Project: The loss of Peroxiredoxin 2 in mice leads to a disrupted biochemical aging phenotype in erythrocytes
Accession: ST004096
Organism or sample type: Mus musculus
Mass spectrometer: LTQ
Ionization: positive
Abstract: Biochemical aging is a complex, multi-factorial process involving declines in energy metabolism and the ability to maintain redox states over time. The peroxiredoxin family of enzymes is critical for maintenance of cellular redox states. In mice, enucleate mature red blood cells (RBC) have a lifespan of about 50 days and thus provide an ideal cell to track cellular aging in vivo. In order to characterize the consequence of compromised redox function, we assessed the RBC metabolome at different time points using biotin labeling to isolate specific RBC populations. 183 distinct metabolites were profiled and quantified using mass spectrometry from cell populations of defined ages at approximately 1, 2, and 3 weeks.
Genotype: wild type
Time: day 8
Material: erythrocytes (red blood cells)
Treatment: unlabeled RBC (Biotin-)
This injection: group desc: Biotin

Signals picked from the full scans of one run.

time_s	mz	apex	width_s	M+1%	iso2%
379	243.1	2.2e4	10	-	-
379	174.1	7.2e4	10	-	-
379	285.0	3.1e4	12	-	-
379	156.2	1.7e4	8	-	-
379	340.2	1.7e4	6	-	-
379	393.1	1.5e4	8	-	-
379	327.4	1.4e4	2	-	-
379	590.1	1.3e4	3	-	-
380	192.0	3.8e4	30	-	-
380	230.1	3.2e4	9	-	-
380	329.2	3.0e4	3	-	-
380	281.1	2.2e4	3	-	-
380	252.0	1.8e4	14	-	-
380	172.0	8.0e4	5	-	-
380	202.0	7.4e4	14	-	-
380	114.2	5.4e4	37	-	-
380	231.1	2.9e4	11	-	-
380	292.0	2.7e4	4	-	-
380	159.1	2.5e4	37	-	-
380	214.1	3.0e4	13	-	-
380	385.3	2.5e4	14	-	-
380	158.2	2.2e4	34	-	-
380	140.2	1.9e4	16	-	-
380	416.1	1.4e4	2	-	-
380	343.9	1.2e4	2	-	-
381	411.9	8.2e4	2	-	-
381	186.1	7.3e4	35	-	-
381	216.1	3.0e4	10	-	-
381	146.2	2.6e4	18	-	-
381	318.3	2.3e4	4	-	-
381	440.3	1.7e4	5	-	-
381	352.0	1.6e4	3	-	-
381	320.5	1.4e4	2	-	-
381	807.5	1.1e4	4	-	-
381	408.9	4.7e4	2	-	-
381	259.2	2.7e4	16	-	-
381	367.6	1.8e4	7	-	-
381	314.8	1.5e4	4	-	-
382	188.0	3.9e4	13	-	-
382	287.0	2.7e4	16	-	-
382	263.0	1.7e4	8	-	-
382	331.0	1.6e4	4	-	-
382	353.0	1.5e4	6	-	-
382	528.3	1.5e4	4	-	-
382	262.0	2.1e4	24	-	-
382	321.5	2.1e4	8	-	-
382	364.3	1.1e4	2	39	-
382	486.2	1.1e4	2	-	-
382	124.1	9.2e4	26	-	-
382	136.2	5.4e4	24	-	-
382	224.0	5.3e4	28	-	-
382	526.2	4.7e4	7	37	-
382	170.1	4.6e4	24	-	-
382	298.0	4.3e4	17	-	-
382	193.2	4.3e4	19	-	-
382	257.1	3.2e4	12	-	-
382	125.2	1.8e4	8	-	-
383	329.8	3.4e4	6	-	-
383	258.0	2.3e4	19	-	-
383	317.2	2.1e4	4	-	-
383	128.2	2.0e4	30	-	-
383	468.9	1.7e4	10	-	-
383	363.6	2.5e4	2	-	-
383	286.1	2.3e4	19	-	-
383	326.4	1.5e4	2	-	-
383	421.1	1.3e4	5	-	-
383	400.3	1.2e4	7	-	-
384	309.0	2.9e4	13	-	-
384	237.1	1.9e4	14	-	-
384	427.3	1.1e4	3	-	-
384	315.2	1.4e4	8	-	-
384	805.0	4.0e4	5	-	-
384	220.0	3.7e4	14	-	-
384	313.0	2.6e4	13	-	-
384	244.1	2.2e4	14	-	-
384	314.0	1.9e4	8	-	-
384	408.4	1.5e4	8	-	-
384	377.6	1.2e4	4	-	-
384	803.4	1.1e4	4	-	-
385	255.1	3.6e4	21	-	-
385	408.7	2.5e4	5	-	-
385	310.0	2.5e4	13	-	-
385	375.4	2.0e4	14	-	-
385	320.0	1.6e4	4	-	-
385	363.9	1.2e4	8	-	-
385	291.4	1.2e4	4	-	-
385	341.1	1.1e4	7	-	-
385	225.1	3.1e4	20	-	-
385	409.5	3.1e4	2	-	-
385	250.0	1.9e4	10	-	-
385	405.5	1.2e4	4	-	-
385	319.1	1.2e4	6	-	-
386	369.3	5.2e4	23	-	-
386	454.9	1.8e4	2	-	-
386	386.6	1.1e4	4	-	-
386	323.3	2.9e4	9	-	-
386	316.1	1.6e4	9	-	-
387	263.9	1.7e4	3	-	-
387	147.1	9.3e4	13	-	-
387	411.9	6.1e4	3	-	-
